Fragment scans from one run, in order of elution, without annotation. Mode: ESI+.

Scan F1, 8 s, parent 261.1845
strong (>30%): 261.1845
medium (5-30%): 118.0879 149.0252 205.1244 256.8912
weak (<5%): 90.9777 183.8542 237.9121 239.0677 249.9971

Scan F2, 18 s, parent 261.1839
strong (>30%): 261.1844
medium (5-30%): 116.0543 149.0254 205.1254
weak (<5%): 87.0452 100.9716 162.8076 163.1136 205.1077

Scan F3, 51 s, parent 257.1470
strong (>30%): 140.0682
medium (5-30%): 234.9516 253.8840 257.1505
weak (<5%): 95.0869 141.0730 194.9459 197.8930 217.9615 218.9330

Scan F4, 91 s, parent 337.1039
strong (>30%): 337.1044
medium (5-30%): 77.4471 86.9041 136.4483 159.3919 296.1518
weak (<5%): 168.2607

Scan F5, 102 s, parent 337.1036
strong (>30%): 337.1039
medium (5-30%): 154.0113 296.1550 315.8888
weak (<5%): 82.9267

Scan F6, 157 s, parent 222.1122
strong (>30%): 93.0714 113.9655 119.0510 141.9586 155.9771 159.9716 163.0416 165.0573 177.9591 178.1255 200.9757
medium (5-30%): 91.0558 156.9851 163.0771

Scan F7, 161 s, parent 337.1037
strong (>30%): 337.1044
medium (5-30%): 83.9467 113.9686 149.0730 173.1561

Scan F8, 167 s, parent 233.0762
strong (>30%): 99.9873 233.0756
medium (5-30%): 84.9608 88.0226 117.9977 118.0872 188.9702 206.9808 229.9979
weak (<5%): 136.0093 175.0773 179.1080 193.9300 210.9531

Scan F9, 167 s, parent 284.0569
strong (>30%): 261.0416
medium (5-30%): 89.0610 133.0876 187.0067 225.0237 239.1491 240.2327 243.0351 262.0444
weak (<5%): 245.0726 279.0565

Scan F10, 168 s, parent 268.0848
strong (>30%): 227.0590 245.0694 263.0799
medium (5-30%): 105.0348 228.0661 245.0470 246.0775 264.0883
weak (<5%): 171.0345 189.0453 209.0504 228.2333 229.0578 263.0541

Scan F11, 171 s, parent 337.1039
strong (>30%): 337.1038
medium (5-30%): 149.0721
weak (<5%): 75.3455 78.4049 121.6887 125.5288 132.1594 159.4682

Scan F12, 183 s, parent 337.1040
strong (>30%): 337.1042
medium (5-30%): 91.4421 95.2274 112.6881 133.3843 149.0721
weak (<5%): 78.3423 93.9784

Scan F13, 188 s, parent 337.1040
strong (>30%): 337.1036
medium (5-30%): 140.0693 149.0725 296.1544
weak (<5%): 202.1705 244.1294 260.1169 293.7194

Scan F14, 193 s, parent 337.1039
strong (>30%): 337.1038
medium (5-30%): 140.0701 149.0725 245.9117 296.1558

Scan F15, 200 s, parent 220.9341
strong (>30%): 90.9771 178.1228
medium (5-30%): 91.0555 119.0507 135.0453 163.0393 163.0772 174.9864 198.0213
weak (<5%): 82.9476 119.9803 161.0978 175.0295

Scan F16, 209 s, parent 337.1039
strong (>30%): 337.1038
medium (5-30%): 140.0696 148.8918 149.0728 195.1045
weak (<5%): 99.9390

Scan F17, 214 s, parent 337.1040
strong (>30%): 337.1036
medium (5-30%): 140.0691 149.0727 296.1539
weak (<5%): 267.2729

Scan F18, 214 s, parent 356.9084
strong (>30%): 90.9772 220.9379
medium (5-30%): 158.9648 288.9271

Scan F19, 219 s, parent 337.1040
strong (>30%): 337.1038
medium (5-30%): 140.0697 149.0725 273.1031 291.1158
weak (<5%): 90.9782 202.1035 296.1534 315.8884

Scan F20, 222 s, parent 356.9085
strong (>30%): 90.9771 220.9342
medium (5-30%): 121.1625 135.1181 158.9654 190.2021 288.9254

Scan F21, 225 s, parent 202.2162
strong (>30%): 139.9821 202.2163
weak (<5%): 82.9097 116.9670 121.1018 132.9711 137.9883 138.9876 162.1321 162.9998 184.2070

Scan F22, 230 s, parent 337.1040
strong (>30%): 337.1039
medium (5-30%): 149.0728 296.1527
weak (<5%): 140.0694 157.9373 282.2360

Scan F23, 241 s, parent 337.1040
strong (>30%): 337.1042
medium (5-30%): 149.0721 296.1527 309.3338
weak (<5%): 80.0308 153.0937 196.9539

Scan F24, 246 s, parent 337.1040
strong (>30%): 337.1043
medium (5-30%): 149.0722
weak (<5%): 85.0582 108.9214 165.0034 173.8016

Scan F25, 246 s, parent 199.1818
strong (>30%): 100.0761 128.9507 135.9453 146.9612 158.9613 199.1805
medium (5-30%): 83.0868 88.9689 114.9731 125.0041 140.0485 153.9559 158.1541 176.9716

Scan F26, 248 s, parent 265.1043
strong (>30%): 92.8707 128.9550

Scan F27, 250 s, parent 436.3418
strong (>30%): 149.0232
medium (5-30%): 150.0287 167.0357
weak (<5%): 107.1085 199.7747 208.9907 221.9697 288.3318

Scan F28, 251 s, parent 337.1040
strong (>30%): 337.1040
medium (5-30%): 149.0726 296.1541
weak (<5%): 83.0870 206.8630

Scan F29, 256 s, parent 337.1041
strong (>30%): 337.1043
medium (5-30%): 149.0731 296.1545
weak (<5%): 169.8412 187.0132 221.2489 251.2048

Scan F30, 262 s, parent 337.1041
strong (>30%): 337.1039
medium (5-30%): 149.0731 296.1529 296.2597
weak (<5%): 157.0603 220.0345

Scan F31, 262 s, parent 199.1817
strong (>30%): 100.0772 128.9507 146.9612 158.9635 199.1811
medium (5-30%): 81.0712 88.9689 114.9731 125.0028 125.9627 135.9470 140.0484 153.9559 176.9743

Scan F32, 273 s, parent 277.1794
strong (>30%): 80.9486 149.0233 235.1692
medium (5-30%): 81.0712 90.9781 167.0358 213.9252 219.0577 231.9361
weak (<5%): 115.1105 190.1947

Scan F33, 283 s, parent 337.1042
strong (>30%): 337.1043
medium (5-30%): 149.0725
weak (<5%): 296.1530

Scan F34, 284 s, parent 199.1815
strong (>30%): 100.0760 128.9509 146.9614 158.9614 199.1806
medium (5-30%): 83.0869 88.9689 114.9730 125.0043 125.9628 135.9454 140.0482 153.9558 176.9744

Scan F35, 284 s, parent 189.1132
strong (>30%): 105.9633 107.0607 139.9821 148.0889 149.0235 167.9794 189.1161
medium (5-30%): 116.9679 145.1033 149.0913 149.9546 165.9839 166.9828 167.9648

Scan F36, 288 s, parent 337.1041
strong (>30%): 337.1042
medium (5-30%): 149.0720 296.1550
weak (<5%): 140.0701 257.2756

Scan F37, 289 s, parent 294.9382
strong (>30%): 90.9771 158.9643
medium (5-30%): 95.0864 149.0252 232.9304 250.9392 254.1432 272.0977
weak (<5%): 121.1026 135.1181 196.0523 213.1155 227.8428 249.0831

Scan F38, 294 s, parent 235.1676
strong (>30%): 235.1684
medium (5-30%): 99.9878 117.9984 118.0877 119.0868 123.0821 172.9790 177.0564 179.1084 213.9250
weak (<5%): 75.0617 81.0710 90.9779 189.0453

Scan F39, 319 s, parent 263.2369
strong (>30%): 81.0704 95.0859 109.1015 121.1013 123.1169 133.1028 245.2262
medium (5-30%): 93.0703 107.0857 119.0856 135.1170 147.1169 161.1321 165.1660

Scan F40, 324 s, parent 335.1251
strong (>30%): 289.2158 335.1247
medium (5-30%): 109.1025 127.0769 201.1664 271.2094 290.2198 291.1304 291.2310
weak (<5%): 83.0501 89.0607 95.0866 107.0866 273.1178

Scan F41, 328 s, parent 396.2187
strong (>30%): 335.1662 337.1816 355.1922
medium (5-30%): 89.0601 121.0649 165.0910 271.1579 309.1512 327.1675 333.1501 336.1760 338.1848 353.1764 356.1952

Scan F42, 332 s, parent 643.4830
strong (>30%): 343.2213
medium (5-30%): 89.0602 133.0859 343.1830 344.2249 345.2368
weak (<5%): 87.0454 177.1145 299.2004 321.2433 345.2022

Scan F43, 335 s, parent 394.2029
strong (>30%): 89.0602 195.1225 353.1765 371.1877
medium (5-30%): 85.1024 133.0876 335.1657 337.1819 349.2343 351.1596 354.1863 355.1919 372.1920 377.3269

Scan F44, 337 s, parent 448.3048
strong (>30%): 145.0646 201.1272 319.1535 375.2162
medium (5-30%): 202.1304 203.1435 257.1893 273.1480 283.1325 301.1432 302.1463 320.1568 329.2099 376.2196

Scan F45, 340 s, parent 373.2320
strong (>30%): 90.9771 327.2265
medium (5-30%): 328.2298 373.2324
weak (<5%): 329.2404

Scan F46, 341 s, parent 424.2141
strong (>30%): 335.1664 337.1819 355.1925
medium (5-30%): 333.1507 336.1764 338.1849 353.1762 356.1959 378.2077
weak (<5%): 243.0715 257.0867 339.1852 355.1301 357.1960

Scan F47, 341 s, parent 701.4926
strong (>30%): 90.9771 327.2266 373.2320
medium (5-30%): 89.0602 328.2297 374.2352
weak (<5%): 87.0445 117.0926 133.0861 309.2787 327.1903 351.2570 373.1652 373.1872

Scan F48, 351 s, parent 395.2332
strong (>30%): 173.0109 174.9924 177.0052 189.0056 229.1626 331.1772 349.1943 349.2409 379.2696
medium (5-30%): 116.9733 313.1668 330.1860 333.1797 350.2437

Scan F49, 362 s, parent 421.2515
strong (>30%): 357.2081 375.2178
medium (5-30%): 173.0106 174.9922 189.0052 335.1660 337.1821 338.1912 339.1969 355.1920 358.2112 359.2084 376.2211 377.2200

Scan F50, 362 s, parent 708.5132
strong (>30%): 439.2021 495.2654 496.2691 551.3275 607.3903 608.3978 663.4500
medium (5-30%): 89.0607 311.2972 327.0811 383.1403 440.2049 552.3295 664.4567

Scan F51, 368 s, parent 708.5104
strong (>30%): 439.2028 495.2652 496.2688 551.3279 607.3904 663.4526
medium (5-30%): 327.0773 383.1403 384.1429 440.2060 497.2726 552.3314 608.3937 664.4565

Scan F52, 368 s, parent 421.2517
strong (>30%): 357.2079 375.2177
medium (5-30%): 174.9926 189.0084 335.1728 336.1749 337.1830 339.1965 341.2045 355.1927 358.2113 359.2097 376.2280 377.2254

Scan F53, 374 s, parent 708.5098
strong (>30%): 439.2032 495.2653 496.2693 551.3268 607.3913 663.4515 664.4577
medium (5-30%): 89.0610 327.0800 383.1478 384.1495 440.2050 552.3299 608.3938

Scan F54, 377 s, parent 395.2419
strong (>30%): 349.2415 395.2409
medium (5-30%): 83.0867 85.0776 95.0866 97.1023 110.0729 112.0878 173.0117 174.9930 189.0079 287.2055 303.2331 349.1952

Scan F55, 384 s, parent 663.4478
strong (>30%): 383.1478 439.2032 495.2645 496.2680 551.3300 607.4019
medium (5-30%): 89.0611 117.0923 133.0872 309.2833 327.0823 440.2108 552.3378 608.4056

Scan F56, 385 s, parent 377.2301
strong (>30%): 156.1382
medium (5-30%): 100.0771 157.1435
weak (<5%): 77.8952 87.0929 89.0609 91.9278 151.0976 337.1885

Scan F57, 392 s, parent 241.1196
strong (>30%): 161.0820 200.0930 202.1087 220.1191 241.1199
medium (5-30%): 93.0458 120.0568 134.0729 159.0664 160.0763 173.0838 175.0987 179.0950 201.1019

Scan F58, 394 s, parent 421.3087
strong (>30%): 421.3094
medium (5-30%): 309.1838 365.2467 366.2496
weak (<5%): 85.0773 85.1026 89.0608 171.1406 173.0122 195.1251 310.1920 327.8819 357.2160 359.2161

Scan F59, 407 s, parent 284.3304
strong (>30%): 103.0765 116.9736 233.9002 238.8817 240.2359 261.8991
medium (5-30%): 89.0610 95.0867 110.0726 122.0726 133.0874 161.0848 243.1393 261.0457

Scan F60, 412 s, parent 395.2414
strong (>30%): 349.2411 395.2403
medium (5-30%): 110.0726 331.1826 349.1979 350.2432
weak (<5%): 78.9973 83.0866 85.0769 123.1183 123.8594 174.9926 250.9062 333.1771

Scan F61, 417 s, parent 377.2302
strong (>30%): 156.1383
medium (5-30%): 100.0770 157.1436
weak (<5%): 85.0774 89.0604 106.0232 110.0727 111.0926 136.0874 151.0980 339.7404

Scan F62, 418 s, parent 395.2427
strong (>30%): 349.2415 395.2402
medium (5-30%): 112.0880 189.0072 303.2332 331.1819 349.1973
weak (<5%): 76.8800 85.0665 95.0866 109.9476 110.0724 174.9932 278.8524

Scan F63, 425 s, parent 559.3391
strong (>30%): 222.9644 279.0268
medium (5-30%): 127.0229 128.9244 204.9572 223.9672 280.0297 281.0232 335.0895
weak (<5%): 95.0506 149.0981 188.9789 224.9640 261.0203

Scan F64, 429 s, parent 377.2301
strong (>30%): 156.1381
medium (5-30%): 100.0771 157.1434
weak (<5%): 85.0772 89.0609 95.0867 96.0360 103.8526 112.0878 129.8383

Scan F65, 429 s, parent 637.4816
strong (>30%): 233.1898 619.4714 620.4739
medium (5-30%): 191.1082 234.1958 237.1147 295.1743 349.2219 377.2139 405.3031 433.2788 563.4098 564.4236 591.4814

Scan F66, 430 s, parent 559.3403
strong (>30%): 222.9646 279.0270
medium (5-30%): 112.0885 204.9575 280.0342 281.0252 335.0901
weak (<5%): 127.0225 128.9240 149.0972 188.9795 223.9699 254.2900 447.3488

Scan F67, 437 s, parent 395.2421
strong (>30%): 349.2411 395.2399
medium (5-30%): 206.1198 303.2342 331.1836 349.1950 350.2372
weak (<5%): 90.9777 110.0724 112.0879 158.9659 174.9914 189.0081 379.3174

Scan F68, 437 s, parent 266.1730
strong (>30%): 98.9845 266.1721
medium (5-30%): 81.0711 89.0611 95.0868 109.1026 133.0875 155.0482 181.0081 195.1255 200.0947 223.1190 226.0973 227.1072

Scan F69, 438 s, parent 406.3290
strong (>30%): 360.3234 406.3286
medium (5-30%): 81.0193 85.0772 89.0608 94.0274 110.0720 250.1800 328.1437 361.3333
weak (<5%): 77.1106 119.9074 178.1233

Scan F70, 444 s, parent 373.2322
strong (>30%): 90.9772 327.2270 373.2371
medium (5-30%): 328.2353
weak (<5%): 80.9491 91.9809 99.8605 107.9995 223.2193

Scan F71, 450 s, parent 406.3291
strong (>30%): 360.3235 406.3284
medium (5-30%): 81.0197 250.1794 361.3333
weak (<5%): 94.0278 135.0037 213.0171 255.0582 362.9752

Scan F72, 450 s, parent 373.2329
strong (>30%): 90.9771 327.2268
medium (5-30%): 328.2361
weak (<5%): 80.9489 85.0771 106.0957 110.0736 117.9161 340.1675

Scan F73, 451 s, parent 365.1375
strong (>30%): 365.1348
medium (5-30%): 110.0722 112.0878 184.8913 207.1203 303.2356 319.2287
weak (<5%): 85.0772 101.9278 110.9994 139.8797 250.8691 293.7608

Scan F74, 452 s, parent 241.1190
strong (>30%): 107.9683 161.0820 202.1084 220.1189 226.1800
medium (5-30%): 90.9771 110.0729 120.0570 134.0727 136.0886 142.1607 179.0925 180.1772 203.1124

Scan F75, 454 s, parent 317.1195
strong (>30%): 317.1204
medium (5-30%): 80.9485 90.9780
weak (<5%): 82.9458 88.1069 104.9658 108.0843 111.0928 113.0606 122.0722 138.1035 145.1026 154.8511 203.1082

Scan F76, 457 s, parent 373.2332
strong (>30%): 90.9771 327.2266 373.2349
medium (5-30%): 327.1908 328.2314
weak (<5%): 80.9489 87.0932 97.8778 98.0723 110.0727 163.0601 258.1863 287.9496 338.2247

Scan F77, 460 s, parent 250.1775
strong (>30%): 110.0729 250.1775
medium (5-30%): 81.0713 85.0772 95.0619 97.0771 109.0773 111.0932 112.0885 124.0886 136.0881 150.1043 196.0626 224.0946

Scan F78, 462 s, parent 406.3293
strong (>30%): 360.3234 406.3293
medium (5-30%): 81.0199 94.0272 135.0040 250.1810 276.1504 361.3335 367.2450
weak (<5%): 80.9489 81.0157 221.1777 244.9565 294.0436

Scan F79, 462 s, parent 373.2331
strong (>30%): 90.9771 327.2267
medium (5-30%): 327.1928 328.2299 373.2359
weak (<5%): 80.9490 87.0924 134.8257 180.0909 207.9908 231.1022 258.2413

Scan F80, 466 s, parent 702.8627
strong (>30%): 90.9781 158.9640 226.9512
medium (5-30%): 294.9386 362.9261 430.9141
weak (<5%): 80.9492 89.0610 216.9224 227.9545 296.8654

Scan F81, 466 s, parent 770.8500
strong (>30%): 90.9781 158.9640 226.9512
medium (5-30%): 294.9385 362.9257 430.9131
weak (<5%): 80.9492 89.0602 216.9221 226.9203 227.9584 296.8699 309.2835 746.8266

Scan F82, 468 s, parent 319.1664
strong (>30%): 274.8541 319.1661
medium (5-30%): 184.8887 216.8525 234.8596 244.8594 254.8442 256.8434 272.8546
weak (<5%): 90.9780 246.8617 273.8618 274.8261 297.8747

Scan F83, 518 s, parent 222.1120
strong (>30%): 113.9640 119.0492 155.9745 156.9824 159.9713 177.9587 200.0164 200.9720 222.1158
medium (5-30%): 141.9586 163.0386 165.0570 174.9952 178.1252

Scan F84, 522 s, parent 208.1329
strong (>30%): 149.0597 184.9690 185.9272 203.9381 208.1361
medium (5-30%): 84.9611 86.0612 107.0504 150.0646 151.0405 174.9872 177.0561 185.9726 192.1039

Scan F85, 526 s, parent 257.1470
strong (>30%): 140.0681
medium (5-30%): 141.0731 217.9618 234.9562
weak (<5%): 194.9458 197.8926 215.9037 253.8845

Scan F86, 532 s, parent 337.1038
strong (>30%): 337.1032
medium (5-30%): 84.1566 94.6186 99.9740 206.6155 315.8898

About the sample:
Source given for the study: environmental samples
Instrument: Q Exactive
Study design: Samples were analyzed by untargeted data-dependent MS/MS to profile the chemicals of the indoor habitat. The runs include blanks and a QC, and no treatment comparison is designed.
Setting: roommates apartment
Material: surface swab
Extract: 50% ethanol swab
Title: MS Human Habitat Group 4
